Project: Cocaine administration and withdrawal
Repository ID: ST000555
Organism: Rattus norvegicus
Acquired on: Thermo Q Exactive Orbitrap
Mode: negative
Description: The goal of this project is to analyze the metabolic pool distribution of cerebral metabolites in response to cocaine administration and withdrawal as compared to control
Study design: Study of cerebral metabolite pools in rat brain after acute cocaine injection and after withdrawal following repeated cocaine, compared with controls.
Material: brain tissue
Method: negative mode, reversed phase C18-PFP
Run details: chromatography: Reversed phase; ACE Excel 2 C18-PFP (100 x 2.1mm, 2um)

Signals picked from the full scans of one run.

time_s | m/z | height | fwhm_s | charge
355 | 690.9 | 7.6e3 | 3 | -
355 | 694.9 | 7.4e3 | 3 | -
355 | 608.1 | 6.4e3 | 6 | -
356 | 353.2 | 1.7e4 | 4 | -
356 | 541.5 | 1.4e4 | 3 | -
356 | 432.7 | 1.4e4 | 3 | -
356 | 241.2 | 1.4e4 | 5 | -
356 | 893.2 | 1.1e4 | 7 | -
356 | 693.5 | 1.0e4 | 7 | -
356 | 399.1 | 8.8e3 | 3 | -
356 | 257.2 | 7.9e3 | 13 | -
356 | 845.6 | 7.3e3 | 5 | -
356 | 708.5 | 7.1e3 | 3 | -
356 | 683.1 | 7.0e3 | 6 | -
356 | 137.0 | 6.6e3 | 5 | -
356 | 396.9 | 2.3e4 | 3 | -
356 | 827.3 | 1.2e4 | 9 | -
356 | 988.4 | 9.9e3 | 3 | -
356 | 893.5 | 9.4e3 | 6 | -
356 | 764.5 | 9.1e3 | 4 | -
356 | 429.2 | 8.3e3 | 13 | -
356 | 804.8 | 7.7e3 | 4 | -
356 | 354.3 | 7.3e3 | 5 | -
357 | 662.7 | 2.4e4 | 11 | -
357 | 900.1 | 2.1e4 | 6 | -
357 | 184.1 | 1.9e4 | 19 | -
357 | 818.1 | 1.5e4 | 7 | -
357 | 882.4 | 1.2e4 | 8 | -
357 | 741.7 | 1.1e4 | 5 | -
357 | 840.9 | 8.4e3 | 4 | -
357 | 842.4 | 8.3e3 | 4 | -
357 | 715.9 | 8.2e3 | 4 | -
357 | 853.8 | 8.2e3 | 7 | -
357 | 749.6 | 8.0e3 | 11 | -
357 | 999.6 | 7.6e3 | 4 | -
357 | 308.7 | 7.0e3 | 5 | -
357 | 908.3 | 6.9e3 | 10 | -
357 | 910.9 | 6.7e3 | 4 | -
357 | 911.5 | 6.1e3 | 7 | -
357 | 702.7 | 5.6e3 | 6 | -
357 | 923.2 | 2.2e4 | 3 | -
357 | 896.7 | 1.5e4 | 12 | -
357 | 767.7 | 9.4e3 | 3 | -
357 | 754.7 | 9.3e3 | 13 | -
357 | 737.4 | 9.1e3 | 11 | 1
357 | 643.0 | 8.2e3 | 2 | -
357 | 520.8 | 6.7e3 | 4 | -
357 | 867.1 | 6.3e3 | 8 | -
357 | 512.5 | 5.5e3 | 5 | -
357 | 243.1 | 5.3e3 | 17 | -
358 | 408.4 | 2.2e4 | 4 | -
358 | 957.9 | 1.5e4 | 2 | -
358 | 629.6 | 1.4e4 | 4 | -
358 | 273.2 | 1.0e4 | 2 | -
358 | 300.3 | 9.8e3 | 3 | -
358 | 335.3 | 9.6e3 | 3 | -
358 | 820.5 | 8.5e3 | 6 | -
358 | 461.4 | 7.9e3 | 3 | -
358 | 804.3 | 7.6e3 | 4 | -
358 | 638.6 | 7.0e3 | 3 | -
358 | 844.4 | 6.4e3 | 4 | -
358 | 387.3 | 5.4e3 | 7 | -
358 | 976.3 | 2.6e4 | 2 | 1
358 | 376.2 | 2.4e4 | 4 | -
358 | 299.3 | 2.3e4 | 3 | -
358 | 129.0 | 1.6e4 | 24 | -
358 | 952.0 | 1.6e4 | 6 | -
358 | 407.6 | 1.5e4 | 2 | -
358 | 406.5 | 1.4e4 | 3 | -
358 | 745.5 | 1.3e4 | 3 | -
358 | 851.5 | 1.2e4 | 3 | -
358 | 994.2 | 1.1e4 | 5 | -
358 | 364.5 | 9.8e3 | 6 | -
358 | 838.5 | 9.0e3 | 12 | -
358 | 623.9 | 9.0e3 | 3 | -
358 | 437.5 | 8.5e3 | 3 | -
358 | 974.1 | 8.2e3 | 3 | -
358 | 135.0 | 7.6e3 | 11 | -
358 | 609.0 | 5.8e3 | 2 | -
358 | 878.4 | 2.9e4 | 14 | -
358 | 887.5 | 2.8e4 | 6 | -
358 | 419.5 | 2.4e4 | 4 | -
358 | 912.2 | 2.2e4 | 13 | -
358 | 929.7 | 1.7e4 | 4 | -
358 | 846.1 | 1.7e4 | 9 | -
358 | 630.8 | 1.6e4 | 7 | -
358 | 852.8 | 1.1e4 | 5 | -
358 | 991.2 | 8.8e3 | 4 | 1
358 | 448.5 | 7.7e3 | 11 | -
358 | 777.5 | 7.0e3 | 3 | -
358 | 854.6 | 6.9e3 | 7 | -
358 | 752.4 | 6.5e3 | 5 | -
359 | 417.3 | 2.3e4 | 3 | -
359 | 980.6 | 2.2e4 | 4 | -
359 | 945.5 | 1.9e4 | 6 | -
359 | 836.0 | 1.7e4 | 6 | -
359 | 912.5 | 1.6e4 | 3 | -
359 | 993.5 | 1.5e4 | 3 | -
359 | 986.8 | 1.3e4 | 10 | -
359 | 851.7 | 1.2e4 | 6 | -
359 | 732.6 | 1.1e4 | 9 | -
359 | 998.3 | 1.0e4 | 4 | -
359 | 709.5 | 8.5e3 | 11 | -
359 | 757.1 | 7.3e3 | 5 | -
359 | 853.4 | 7.0e3 | 5 | -
359 | 697.4 | 7.0e3 | 6 | -
359 | 849.6 | 3.6e4 | 10 | 1
359 | 978.9 | 3.3e4 | 3 | -
359 | 665.9 | 2.9e4 | 3 | 1
359 | 944.2 | 1.8e4 | 14 | -
359 | 581.4 | 1.8e4 | 2 | -
359 | 452.5 | 1.2e4 | 3 | -
359 | 969.3 | 9.4e3 | 13 | -
359 | 733.6 | 9.3e3 | 7 | -
359 | 822.2 | 8.6e3 | 5 | -
359 | 855.8 | 8.6e3 | 5 | -
359 | 755.8 | 8.5e3 | 6 | 1
359 | 701.1 | 6.9e3 | 4 | -
359 | 625.7 | 6.0e3 | 3 | -
359 | 365.5 | 5.3e3 | 5 | -
360 | 435.3 | 2.1e4 | 2 | 1
360 | 899.1 | 1.7e4 | 8 | -
360 | 960.0 | 1.5e4 | 12 | -
360 | 883.4 | 1.4e4 | 4 | -
360 | 356.4 | 1.3e4 | 3 | -
360 | 799.2 | 1.2e4 | 3 | -
360 | 841.9 | 1.1e4 | 4 | -
360 | 563.7 | 1.1e4 | 4 | -
360 | 826.1 | 1.1e4 | 5 | -
360 | 535.7 | 1.0e4 | 3 | -
360 | 951.2 | 8.5e3 | 3 | -
360 | 460.5 | 7.9e3 | 4 | -
360 | 636.0 | 7.5e3 | 4 | -
360 | 908.9 | 7.4e3 | 4 | -
360 | 702.2 | 6.4e3 | 3 | -
360 | 568.4 | 6.1e3 | 4 | -
360 | 357.4 | 6.1e3 | 4 | -
360 | 603.7 | 2.1e4 | 3 | -
360 | 740.6 | 1.9e4 | 9 | -
360 | 883.7 | 1.9e4 | 4 | -
360 | 990.3 | 1.7e4 | 6 | -
360 | 847.4 | 1.5e4 | 4 | -
360 | 977.1 | 1.3e4 | 1 | -
360 | 604.3 | 1.3e4 | 4 | 1
360 | 940.3 | 1.2e4 | 9 | -
360 | 693.1 | 1.2e4 | 6 | -
360 | 798.1 | 1.0e4 | 3 | -
360 | 920.0 | 9.5e3 | 3 | -
360 | 706.6 | 9.3e3 | 5 | -
360 | 765.0 | 9.1e3 | 4 | -
360 | 556.3 | 8.5e3 | 3 | 1
360 | 957.4 | 8.0e3 | 7 | -
360 | 384.7 | 7.6e3 | 3 | -
360 | 298.3 | 5.9e3 | 5 | -
361 | 782.6 | 2.8e4 | 5 | 1
361 | 930.2 | 2.8e4 | 15 | -
361 | 694.4 | 1.6e4 | 2 | 1
361 | 762.6 | 1.5e4 | 11 | -
361 | 793.6 | 1.5e4 | 4 | -
361 | 685.9 | 1.4e4 | 5 | -
361 | 736.5 | 1.1e4 | 8 | -
361 | 370.7 | 1.1e4 | 7 | -
361 | 672.7 | 9.5e3 | 8 | -
361 | 567.3 | 8.3e3 | 2 | -
361 | 249.2 | 6.6e3 | 3 | -
361 | 654.6 | 6.1e3 | 4 | -
361 | 165.1 | 5.6e3 | 9 | -
361 | 949.3 | 5.6e3 | 5 | -
361 | 781.8 | 2.3e4 | 6 | -
361 | 872.8 | 1.4e4 | 6 | -
361 | 858.0 | 1.4e4 | 7 | -
361 | 145.0 | 1.3e4 | 2 | -
361 | 929.3 | 1.3e4 | 7 | -
361 | 987.8 | 1.3e4 | 6 | -
361 | 950.3 | 9.4e3 | 6 | -
361 | 821.3 | 9.4e3 | 8 | -
361 | 678.7 | 9.3e3 | 4 | -
361 | 865.3 | 8.8e3 | 4 | -
361 | 95.0 | 8.7e3 | 14 | -
361 | 653.5 | 8.4e3 | 6 | -
361 | 771.6 | 7.9e3 | 5 | -
361 | 695.0 | 6.4e3 | 3 | -
361 | 843.3 | 6.1e3 | 15 | -
361 | 778.9 | 6.0e3 | 5 | 1
361 | 981.1 | 1.6e4 | 18 | -
361 | 968.1 | 1.4e4 | 4 | -
361 | 741.7 | 1.4e4 | 2 | -
361 | 655.3 | 1.0e4 | 5 | -
361 | 995.0 | 7.9e3 | 4 | -
361 | 363.5 | 7.8e3 | 3 | -
361 | 629.2 | 7.2e3 | 6 | -
361 | 465.3 | 7.0e3 | 4 | -
361 | 523.4 | 6.5e3 | 6 | -
361 | 724.4 | 6.4e3 | 7 | -
361 | 366.7 | 6.2e3 | 3 | -
361 | 472.5 | 5.8e3 | 6 | -
362 | 931.1 | 1.9e4 | 3 | -
362 | 606.8 | 1.2e4 | 5 | -
362 | 828.5 | 1.1e4 | 8 | -
362 | 820.2 | 1.1e4 | 4 | -
